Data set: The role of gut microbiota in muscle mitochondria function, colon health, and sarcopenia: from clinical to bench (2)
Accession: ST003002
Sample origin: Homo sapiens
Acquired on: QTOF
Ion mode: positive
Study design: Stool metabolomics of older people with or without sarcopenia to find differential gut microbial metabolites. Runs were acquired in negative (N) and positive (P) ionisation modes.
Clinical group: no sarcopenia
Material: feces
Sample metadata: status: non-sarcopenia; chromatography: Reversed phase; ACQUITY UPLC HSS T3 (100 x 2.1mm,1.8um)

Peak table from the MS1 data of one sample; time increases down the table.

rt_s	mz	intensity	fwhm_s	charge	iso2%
147	214.119	1.0e3	3	-	-
147	271.081	8.7e2	3	-	-
147	159.993	4.6e2	94	-	-
147	213.043	4.3e2	2	-	-
147	137.060	4.0e2	5	-	-
148	164.082	9.7e2	3	-	-
148	237.159	8.8e2	3	-	-
148	83.060	7.7e2	3	-	-
148	293.062	5.5e2	2	-	-
148	327.120	4.6e2	2	-	-
148	284.101	4.5e2	2	-	-
148	181.086	4.3e2	25	-	-
148	165.131	3.7e2	7	-	-
148	249.124	9.1e2	3	-	-
148	144.048	6.5e2	2	-	-
148	316.187	6.4e2	8	-	-
148	367.112	5.2e2	3	-	-
148	251.139	4.0e2	3	-	-
148	201.076	3.6e2	2	-	-
148	107.967	2.4e2	3	-	-
149	366.238	6.8e2	4	-	-
149	377.206	5.8e2	5	-	-
149	139.123	4.0e2	4	-	-
149	259.201	3.4e2	3	-	-
149	241.106	4.3e2	19	-	-
149	192.138	3.8e2	5	-	-
150	291.206	1.1e3	3	-	-
150	131.930	6.0e2	54	-	-
150	103.123	5.4e2	3	-	-
150	136.076	4.6e2	5	-	-
150	209.163	3.4e2	3	-	-
150	466.160	1.4e3	3	-	-
150	111.984	3.2e2	9	-	-
151	355.197	1.1e3	3	-	-
151	335.196	5.6e2	3	-	-
151	126.022	4.3e2	48	-	-
151	178.134	3.9e2	3	-	-
151	303.170	8.1e2	3	-	-
151	196.095	6.1e2	3	-	-
151	374.229	4.0e2	2	-	-
151	93.070	2.9e2	9	-	-
152	195.065	5.6e2	5	-	-
152	174.112	5.4e2	2	-	-
152	230.129	3.4e2	3	-	-
152	263.142	1.3e3	4	-	-
152	266.139	8.6e2	3	-	-
152	286.143	7.1e2	3	-	-
152	213.076	3.7e2	3	-	-
152	101.079	3.6e2	6	-	-
152	130.159	3.6e2	10	-	-
152	141.006	3.1e2	6	-	-
152	357.212	2.6e2	5	-	-
153	183.100	7.5e2	11	-	-
153	272.233	4.4e2	3	-	-
153	71.050	2.6e2	3	-	-
153	190.049	4.7e2	5	-	-
153	287.137	4.7e2	3	-	-
153	177.948	4.4e2	75	-	-
153	325.176	2.9e2	2	-	-
153	223.094	2.6e2	2	-	-
153	123.081	2.5e2	9	-	-
154	267.134	9.3e2	5	-	-
154	304.176	3.4e2	3	-	-
154	331.222	3.3e2	2	-	-
154	155.070	2.9e2	4	-	-
154	229.155	4.9e2	4	-	-
154	87.044	4.8e2	29	-	-
154	309.181	3.6e2	2	-	-
154	234.133	3.5e2	2	-	-
154	330.202	3.2e2	6	-	-
155	153.091	1.0e3	53	-	-
155	217.155	1.1e3	4	-	-
155	317.150	3.1e2	2	-	-
156	281.149	9.1e2	4	-	-
156	271.165	6.4e2	6	-	-
156	165.131	2.6e2	6	-	-
156	366.238	8.7e2	4	-	-
156	316.223	6.7e2	4	-	-
156	355.197	3.3e2	2	-	-
157	267.168	8.0e2	4	-	-
157	314.181	7.5e2	3	-	-
157	297.152	4.3e2	2	-	-
157	190.122	4.1e2	3	-	-
157	132.102	4.0e2	3	-	-
157	153.980	3.2e2	9	-	-
158	293.150	4.0e2	2	-	-
158	258.218	3.8e2	3	-	-
158	156.979	2.5e2	2	-	-
158	377.207	1.3e3	6	-	-
158	279.207	9.5e2	3	-	-
158	251.089	6.2e2	39	-	-
158	210.113	3.7e2	2	-	-
159	237.110	5.2e2	43	-	-
159	214.109	4.2e2	2	-	-
159	158.937	2.7e2	3	-	-
160	89.060	5.8e2	3	-	-
160	279.134	1.3e3	3	-	-
160	234.133	7.3e2	2	-	-
161	248.114	1.3e3	3	-	-
161	458.223	3.8e2	5	-	-
161	199.095	5.0e2	46	-	-
162	331.222	8.0e2	7	-	-
162	136.075	5.9e2	7	-	-
162	329.149	5.7e2	3	-	-
162	265.105	3.9e2	2	-	-
162	367.194	3.8e2	3	-	-
162	207.102	3.7e2	2	-	-
162	338.967	3.1e2	7	-	-
162	156.977	2.7e2	3	-	-
163	239.116	1.0e3	2	-	-
163	229.154	4.3e2	6	-	-
163	136.923	3.3e2	3	-	-
163	359.228	1.1e3	3	-	-
163	395.217	7.3e2	4	-	-
163	142.123	6.9e2	2	-	-
163	241.155	4.3e2	2	-	-
163	314.175	4.3e2	3	-	-
164	215.083	9.7e2	5	-	-
164	328.222	5.5e2	8	-	-
164	348.202	4.1e2	2	-	-
164	155.107	3.9e2	19	-	-
164	260.104	3.8e2	2	-	-
165	195.101	6.9e2	53	-	-
165	401.286	3.4e2	2	-	-
165	112.954	3.0e2	7	-	-
165	120.081	1.2e3	4	-	-
165	180.102	7.8e2	3	-	-
165	169.086	7.4e2	28	-	-
165	180.066	5.5e2	2	-	-
165	360.144	2.7e2	4	-	-
166	267.168	1.2e3	3	-	-
166	253.105	7.4e2	21	-	-
166	132.102	3.9e2	10	-	-
166	210.112	7.5e2	2	-	-
166	209.079	5.9e2	27	-	-
166	193.084	5.7e2	49	-	-
166	301.166	3.8e2	2	-	-
167	407.238	1.0e3	5	-	-
167	259.165	9.0e2	3	-	-
167	211.095	8.7e2	30	-	-
167	281.147	7.2e2	3	-	-
167	367.150	5.1e2	3	-	-
167	127.075	4.9e2	75	-	-
167	289.118	3.2e2	2	-	-
167	171.101	4.5e2	30	-	-
167	137.060	3.8e2	12	-	-
167	315.133	3.0e2	2	-	-
168	141.091	5.5e2	51	-	-
168	332.220	5.0e2	6	-	-
168	143.074	4.4e2	2	-	-
168	345.213	7.4e2	4	-	-
168	131.118	5.0e2	2	-	-
168	91.055	4.7e2	23	-	-
168	223.095	2.8e2	7	-	-
169	636.311	6.3e2	3	-	-
169	241.105	3.0e2	6	-	-
169	79.055	2.6e2	2	-	-
169	310.147	5.5e2	3	-	-
169	94.041	3.9e2	36	-	-
169	318.202	3.3e2	3	-	-
170	239.135	3.8e2	5	-	-
170	295.115	3.5e2	2	-	-
170	486.223	3.5e2	9	-	-
171	488.238	1.3e3	6	1	-
171	104.993	5.6e2	127	-	-
171	146.060	4.5e2	5	-	-
171	376.186	4.4e2	2	-	-
171	490.253	1.0e3	6	-	-
171	302.207	8.8e2	3	-	-
171	363.162	7.0e2	2	-	-
171	358.207	5.9e2	3	-	-
171	360.211	5.3e2	11	-	-
172	288.191	6.0e2	6	-	-
172	389.254	3.5e2	3	-	-
172	126.022	2.5e2	4	-	-
172	188.070	1.3e3	3	-	-
172	221.165	8.6e2	3	-	-
172	297.128	5.1e2	4	-	-
172	383.180	3.7e2	2	-	-
173	307.176	1.3e3	4	-	-
173	262.981	3.7e2	39	-	-
173	112.087	3.5e2	3	-	-
173	482.308	3.3e2	2	-	-
174	316.165	6.6e2	3	-	-
174	190.139	3.6e2	3	-	-
174	291.173	9.1e2	5	-	-
174	350.243	3.0e2	2	-	-
174	126.999	2.6e2	8	-	-
175	296.135	5.3e2	2	-	-
175	233.150	4.6e2	4	-	-
175	332.279	3.1e2	2	-	-
175	303.134	8.2e2	5	-	-
175	169.083	6.0e2	7	-	-
175	191.154	3.0e2	3	-	-
176	403.267	5.2e2	3	-	-
176	390.164	4.3e2	2	-	-
176	187.180	4.8e2	3	-	-
176	168.113	3.0e2	5	-	-
177	324.191	6.7e2	5	-	-
177	274.175	6.4e2	2	-	-
177	171.093	6.3e2	3	-	-
177	330.264	6.2e2	4	-	-
177	107.049	2.7e2	3	-	-
177	312.191	8.6e2	3	-	-
177	231.170	8.1e2	4	-	-
177	162.054	6.8e2	2	-	-
177	239.137	6.0e2	2	-	-
177	208.060	4.1e2	2	-	-
177	243.121	3.6e2	2	-	-
178	266.175	7.2e2	3	-	-
178	197.118	7.1e2	43	-	-
178	139.075	5.3e2	57	-	-
178	185.116	4.3e2	20	-	-
178	154.097	3.2e2	10	-	-
178	271.115	3.0e2	5	-	-
178	199.095	2.8e2	4	-	-
178	213.112	7.2e2	47	-	-
178	331.223	6.3e2	3	-	-
178	329.149	3.2e2	2	-	-
179	167.070	4.1e2	3	-	-
179	225.074	3.7e2	2	-	-
179	132.102	3.4e2	6	-	-
179	235.095	3.4e2	9	-	-
179	310.212	5.0e2	3	-	-
180	97.065	5.5e2	25	-	-
180	149.060	4.4e2	2	-	-
180	280.155	4.0e2	4	-	-
180	363.191	1.3e3	3	-	-
180	215.090	8.7e2	3	-	-
180	253.046	6.7e2	2	-	-
180	326.170	5.2e2	3	-	-
181	115.076	1.0e3	3	-	-
181	179.070	4.5e2	3	-	-
181	151.075	7.9e2	10	-	-
181	183.102	5.7e2	9	-	-
181	512.317	4.9e2	3	-	-
182	304.166	9.9e2	5	-	-
182	95.086	8.1e2	6	-	-
182	111.080	3.7e2	8	-	-
182	281.084	2.6e2	2	-	-
182	267.120	9.8e2	21	-	-
182	146.118	8.1e2	3	-	-
182	113.986	6.1e2	2	-	-
182	264.071	4.8e2	3	-	-
182	283.065	4.7e2	3	-	-
182	309.132	4.6e2	21	-	-
182	255.122	4.5e2	49	-	-
182	295.163	4.5e2	7	-	-
182	342.239	3.7e2	10	-	-
182	305.047	3.3e2	2	-	-
183	207.079	6.8e2	3	-	-
183	196.107	3.9e2	2	-	-
183	283.115	3.6e2	4	-	-
183	204.138	1.2e3	4	-	-
183	273.218	7.6e2	2	-	-
183	331.222	6.6e2	4	-	-
183	169.085	6.3e2	6	-	-
183	402.233	5.2e2	2	-	-
183	105.070	5.0e2	14	-	-
184	317.206	4.9e2	2	-	-
184	247.165	7.9e2	4	-	-
184	407.188	4.0e2	2	-	-
184	188.070	3.8e2	2	-	-
185	409.183	1.3e3	3	-	-
185	214.086	1.1e3	3	-	-
185	284.995	4.5e2	2	-	-
185	291.164	1.2e3	4	-	-
185	120.081	9.9e2	4	-	-
185	70.065	8.9e2	3	-	-
185	194.154	5.0e2	3	-	-
185	201.993	5.0e2	3	-	-
185	243.018	4.5e2	2	-	-
185	143.073	3.3e2	2	-	-
185	107.967	2.9e2	6	-	-
186	269.137	7.4e2	19	-	-
186	403.269	7.1e2	3	-	-
186	168.033	5.5e2	3	-	-
186	77.039	3.1e2	10	-	-
186	235.095	2.4e2	4	-	-
186	429.204	4.5e2	3	-	-
187	273.123	5.1e2	4	-	-
187	253.143	4.0e2	11	-	-
187	311.146	3.9e2	15	-	-
187	458.264	1.1e3	3	-	-
187	330.239	9.5e2	6	-	-
187	360.192	6.2e2	4	-	-
187	171.101	4.6e2	18	-	-
187	85.065	3.6e2	10	-	-
187	113.964	2.9e2	3	-	-
187	155.107	2.8e2	5	-	-
188	265.105	8.7e2	20	-	-
188	95.049	6.7e2	59	-	-
188	107.086	3.6e2	17	-	-
188	307.115	3.0e2	3	-	-
188	111.080	2.6e2	3	-	-
189	620.316	5.6e2	5	-	-
189	130.065	4.6e2	15	-	-
189	71.049	3.6e2	13	-	-
189	142.123	7.1e2	2	-	-
189	169.082	5.5e2	6	-	-
189	243.170	4.6e2	9	-	-
189	253.137	4.0e2	2	-	-
190	185.114	1.0e3	10	-	-
190	310.213	9.9e2	3	-	-
190	244.097	5.6e2	3	-	-
190	314.149	4.5e2	2	-	-
190	191.107	4.1e2	11	-	-
190	107.049	4.1e2	15	-	-
190	77.039	3.1e2	6	-	-
191	252.123	8.9e2	3	-	-
191	81.033	5.2e2	71	-	-
191	191.022	4.1e2	14	-	-
191	266.175	5.7e2	3	-	-
191	302.153	3.5e2	5	-	-
191	165.054	3.0e2	2	-	-
192	113.060	5.1e2	36	-	-
192	277.105	4.8e2	3	-	-
192	79.055	4.7e2	15	-	-
192	288.072	4.3e2	3	-	-
192	125.026	3.7e2	10	-	-
192	136.923	3.5e2	9	-	-
192	486.259	7.2e2	4	-	-
192	280.174	4.1e2	3	-	-
192	352.176	3.5e2	2	-	-
192	307.115	2.8e2	4	-	-
193	225.111	1.2e3	21	-	-
193	209.117	1.0e3	20	-	-
193	223.094	7.1e2	21	-	-
193	224.128	5.8e2	2	-	-
193	109.064	5.6e2	47	-	-
193	340.258	4.8e2	7	-	-
193	309.180	4.5e2	3	-	-
193	123.081	4.4e2	17	-	-
193	137.097	4.2e2	10	-	-
193	182.047	4.1e2	2	-	-
193	347.121	9.5e2	3	-	-
193	473.241	5.2e2	5	-	-
193	70.958	3.6e2	7	-	-
193	98.962	3.6e2	4	-	-
194	207.101	1.0e3	19	-	-
194	169.122	4.9e2	19	-	-
194	512.318	4.5e2	3	-	-
194	345.238	1.2e3	4	1	-
194	415.253	6.5e2	2	-	-
194	283.113	4.7e2	5	-	-
194	149.096	4.7e2	15	-	-
194	239.127	3.9e2	5	-	-
194	53.020	3.8e2	13	-	-
194	131.930	3.1e2	7	-	-
195	165.091	1.0e3	5	-	-
195	183.097	8.7e2	13	-	-
195	453.209	7.8e2	2	-	-
195	148.076	5.4e2	3	-	-
195	181.086	3.4e2	6	-	-
195	338.967	3.4e2	19	-	-
195	145.133	7.0e2	3	-	-
195	81.070	6.4e2	47	-	-
195	249.111	4.7e2	14	-	-
195	93.070	4.6e2	22	-	-
195	257.138	4.5e2	2	-	-
195	182.081	4.3e2	3	-	-
195	281.136	4.3e2	6	-	-
195	137.060	3.8e2	6	-	-
195	359.229	3.3e2	2	-	-
195	111.044	2.9e2	10	-	-
195	239.089	2.7e2	4	-	-
196	279.122	1.2e3	2	-	-
196	258.206	1.1e3	2	-	-
196	227.128	8.7e2	22	-	-
196	87.044	4.3e2	21	-	-
196	316.223	3.8e2	2	-	-
196	133.102	9.4e2	2	-	-
196	237.073	5.9e2	2	-	-
196	91.055	4.8e2	19	-	-
196	283.153	3.1e2	2	-	-
197	332.218	3.3e2	3	-	-
197	282.191	1.1e3	3	-	-
197	272.937	2.6e2	3	-	-
201	120.081	1.0e3	4	-	-
202	301.153	5.8e2	3	-	-
202	359.229	5.1e2	3	-	-
202	393.151	1.2e3	3	-	-
202	347.123	7.0e2	2	-	-
202	177.948	3.6e2	18	-	-
203	346.213	1.0e3	3	-	-
203	305.161	1.3e3	3	-	-
203	497.235	6.8e2	2	-	-
203	459.273	3.9e2	3	-	-
204	316.223	4.9e2	3	-	-
204	374.228	3.5e2	3	-	-
204	169.077	3.2e2	2	-	-
204	474.259	2.7e2	8	-	-
205	305.222	9.1e2	5	-	-
205	345.238	5.3e2	3	-	-
205	115.076	3.6e2	3	-	-
205	335.171	3.3e2	2	-	-
205	191.022	3.2e2	8	-	-
205	206.154	8.2e2	4	-	-
205	69.070	3.9e2	2	-	-
205	281.093	3.7e2	5	-	-
